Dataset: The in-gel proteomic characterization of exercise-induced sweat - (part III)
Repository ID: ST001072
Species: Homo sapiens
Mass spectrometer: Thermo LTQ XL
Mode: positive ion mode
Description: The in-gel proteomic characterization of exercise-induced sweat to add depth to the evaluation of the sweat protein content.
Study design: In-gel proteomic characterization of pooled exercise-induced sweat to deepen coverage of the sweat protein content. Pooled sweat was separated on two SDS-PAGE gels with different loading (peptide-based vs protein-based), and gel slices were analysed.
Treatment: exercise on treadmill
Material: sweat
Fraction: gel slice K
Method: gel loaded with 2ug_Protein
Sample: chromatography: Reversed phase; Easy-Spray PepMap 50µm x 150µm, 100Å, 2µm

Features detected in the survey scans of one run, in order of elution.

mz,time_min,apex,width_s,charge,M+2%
756.245,5.84,9.2e2,32,-,-
711.111,5.84,4.1e2,34,-,-
596.153,5.97,4.7e2,13,-,-
829.265,5.97,4.3e2,17,-,-
358.048,6.00,6.5e2,24,-,-
402.963,6.03,8.1e2,79,-,-
372.879,6.03,5.8e2,39,-,-
435.884,6.03,4.6e2,45,-,-
834.238,6.08,6.4e2,56,-,-
355.085,6.13,1.3e3,27,-,-
612.180,6.19,5.9e2,51,-,-
407.424,6.19,4.9e2,26,-,-
1521.635,6.27,4.5e2,15,-,-
460.950,6.27,4.4e2,10,-,-
444.139,6.30,6.1e2,68,-,-
356.893,6.39,7.7e2,49,-,-
800.182,6.39,7.4e2,61,-,-
387.908,6.39,6.5e2,16,-,-
536.164,6.62,7.1e2,70,-,-
907.258,6.62,6.0e2,62,-,-
375.093,6.71,5.4e2,47,-,-
366.139,6.96,1.9e3,19,-,-
384.149,6.96,1.2e3,23,-,-
654.141,6.96,1.0e3,52,-,-
431.099,6.96,9.7e2,75,-,-
449.094,6.96,5.7e2,52,-,-
367.991,7.08,4.8e2,37,-,-
406.131,7.24,2.7e3,35,-,-
522.134,7.24,8.8e2,62,-,-
394.300,7.34,2.1e3,20,-,-
419.315,7.38,1.6e3,16,-,-
413.265,7.40,4.1e3,20,1,-
388.121,7.40,3.1e3,20,-,-
488.088,7.40,9.4e2,16,-,-
441.296,7.44,1.8e3,16,-,-
361.252,7.44,1.2e3,16,-,-
431.294,7.48,8.3e3,12,1,-
451.262,7.48,1.6e3,16,-,-
373.252,7.48,1.1e3,20,-,-
794.851,7.71,3.3e4,186,-,-
484.963,7.71,1.6e4,202,-,-
676.889,7.84,6.2e4,324,-,-
526.880,7.84,5.8e4,155,-,-
521.925,7.84,4.6e4,217,-,-
657.899,7.84,4.4e4,155,-,-
468.909,7.84,3.9e4,171,-,-
818.815,7.84,3.2e4,225,-,-
662.854,7.84,3.2e4,85,-,-
564.890,7.84,2.9e4,54,-,-
584.877,7.84,2.6e4,147,-,-
586.873,7.84,2.2e4,249,-,-
504.898,7.84,1.9e4,202,-,-
614.881,7.84,1.7e4,331,-,-
732.846,7.84,1.4e4,85,-,-
462.892,7.84,1.3e4,77,-,-
568.883,7.84,1.0e4,69,-,-
1100.826,7.97,2.5e4,271,-,-
796.833,7.97,2.5e4,226,-,-
910.818,7.97,2.5e4,287,-,-
538.951,7.97,1.5e4,178,-,-
467.947,7.97,1.1e4,46,-,-
432.887,7.97,1.1e4,62,-,-
617.906,8.10,2.8e4,202,-,-
694.949,8.10,1.9e4,294,-,-
1042.849,8.10,1.9e4,163,-,-
746.884,8.10,1.9e4,171,-,-
674.843,8.10,1.7e4,124,-,-
842.866,8.10,1.6e4,171,-,-
693.915,8.23,5.7e4,324,-,-
791.877,8.23,5.1e4,241,-,-
713.901,8.23,3.4e4,249,-,-
544.884,8.23,2.9e4,324,-,-
677.887,8.23,2.2e4,217,-,-
652.944,8.23,1.8e4,194,-,-
890.890,8.23,1.7e4,155,-,-
620.899,8.23,1.7e4,210,-,-
576.963,8.23,1.6e4,85,-,-
714.835,8.23,1.4e4,77,-,-
660.878,8.23,1.2e4,62,-,-
835.849,8.23,1.0e4,62,-,-
428.915,8.23,9.7e3,46,-,-
854.832,8.35,2.6e4,241,-,-
839.819,8.35,2.0e4,218,-,-
964.871,8.35,1.6e4,38,-,-
954.790,8.35,1.5e4,171,-,-
851.869,8.35,1.5e4,70,-,-
561.911,8.48,1.8e4,163,-,-
778.821,8.48,1.3e4,116,-,-
1914.666,8.48,1.2e4,62,-,-
725.852,8.48,1.2e4,77,-,-
874.842,8.48,1.2e4,100,-,-
1447.786,8.48,1.1e4,77,-,-
1597.801,8.48,1.1e4,54,-,-
1105.798,8.48,1.0e4,100,-,-
728.874,8.48,6.9e3,54,-,-
352.941,8.61,3.6e4,294,-,-
826.910,8.61,2.5e4,302,-,-
774.846,8.61,1.9e4,108,-,-
907.851,8.61,1.8e4,77,-,-
1144.789,8.61,1.5e4,62,-,-
697.878,8.61,1.4e4,152,-,-
1065.805,8.61,1.3e4,108,-,-
979.833,8.61,1.3e4,155,-,-
894.820,8.61,1.2e4,54,-,-
926.874,8.61,1.2e4,39,-,-
963.868,8.74,3.1e4,294,-,-
699.903,8.74,2.0e4,331,-,-
868.908,8.74,2.0e4,194,-,-
1026.807,8.74,1.9e4,187,-,-
1125.787,8.74,1.5e4,62,-,-
943.882,8.74,1.4e4,116,-,-
1407.796,8.74,1.4e4,233,-,-
408.917,8.74,1.4e4,155,-,-
957.783,8.74,1.4e4,116,-,-
722.831,8.74,1.3e4,140,-,-
1740.696,8.74,1.2e4,54,-,-
505.102,8.74,1.1e4,62,-,-
1010.785,8.74,9.2e3,77,-,-
1002.876,8.87,1.6e4,124,-,-
1101.819,8.87,1.6e4,124,-,-
503.914,8.87,1.4e4,210,-,-
749.851,8.87,1.3e4,85,-,-
466.913,8.87,1.2e4,202,-,-
1585.725,8.87,1.0e4,77,-,-
682.841,9.00,3.9e4,249,-,-
814.840,9.00,3.3e4,287,-,-
1347.821,9.00,2.3e4,77,-,-
522.908,9.00,2.0e4,178,-,-
1095.870,9.00,1.9e4,324,-,-
833.883,9.00,1.8e4,124,-,-
658.933,9.00,1.5e4,109,-,-
1091.924,9.00,1.2e4,132,-,-
501.989,9.00,1.2e4,85,-,-
1197.807,9.00,1.2e4,70,-,-
1217.799,9.13,3.9e4,264,-,-
660.858,9.13,3.7e4,264,-,-
562.972,9.13,3.4e4,179,-,-
1098.851,9.13,3.4e4,179,-,-
443.948,9.13,3.3e4,302,-,-
1024.872,9.13,2.5e4,210,-,-
1116.791,9.13,1.9e4,124,-,-
812.861,9.13,1.6e4,54,-,-
1520.801,9.13,1.5e4,116,-,-
1222.737,9.13,1.4e4,70,-,-
1376.744,9.13,1.4e4,62,-,-
1522.783,9.13,1.3e4,54,-,-
718.857,9.13,1.3e4,85,-,-
884.836,9.13,1.3e4,124,-,-
902.845,9.13,1.2e4,101,-,-
1252.830,9.13,1.2e4,86,-,-
1242.750,9.13,1.1e4,39,-,-
952.833,9.26,2.2e4,187,-,-
1269.884,9.26,1.7e4,124,-,-
586.858,9.26,1.6e4,54,-,-
1566.724,9.26,1.2e4,62,-,-
622.894,9.26,1.0e4,116,-,-
1624.711,9.26,8.9e3,47,-,-
969.826,9.39,2.6e4,294,-,-
733.907,9.39,2.4e4,249,-,-
582.888,9.39,2.3e4,271,-,-
964.898,9.39,2.0e4,186,-,-
1359.885,9.39,2.0e4,186,-,-
563.929,9.39,1.9e4,210,-,-
1280.749,9.39,1.8e4,132,-,-
1446.799,9.39,1.7e4,117,-,-
698.947,9.39,1.7e4,202,-,-
754.916,9.39,1.7e4,217,-,-
1390.787,9.39,1.5e4,54,-,-
1078.858,9.51,5.6e4,272,-,-
558.924,9.51,5.1e4,294,-,-
602.888,9.51,3.3e4,241,-,-
1063.809,9.51,2.7e4,264,-,-
833.856,9.51,2.4e4,317,-,-
984.871,9.51,1.7e4,78,-,-
830.892,9.51,1.7e4,186,-,-
1091.764,9.51,1.0e4,101,-,-
444.932,9.64,6.1e4,287,-,-
426.921,9.64,3.1e4,287,-,-
445.944,9.64,2.7e4,256,-,-
790.899,9.64,1.7e4,309,-,-
1428.785,9.64,1.6e4,187,-,-
885.933,9.64,1.4e4,171,-,-
1402.837,9.64,1.3e4,124,-,-
370.952,9.64,1.3e4,155,-,-
1142.796,9.77,5.5e4,233,-,-
1364.840,9.77,2.1e4,248,-,-
700.851,9.77,1.9e4,226,-,-
774.870,9.77,1.9e4,218,-,-
1605.718,9.77,1.8e4,109,1,-
731.912,9.77,1.7e4,132,-,-
462.970,9.77,1.4e4,147,-,-
1237.784,9.91,4.9e4,233,-,-
350.946,9.91,3.0e4,172,-,-
970.801,9.91,2.8e4,85,-,-
559.936,9.91,2.0e4,156,-,-
793.858,9.91,1.9e4,271,-,-
1239.826,9.91,1.7e4,94,-,-
541.917,9.91,1.3e4,194,-,-
600.893,10.04,4.8e4,249,-,-
698.870,10.04,4.7e4,233,-,-
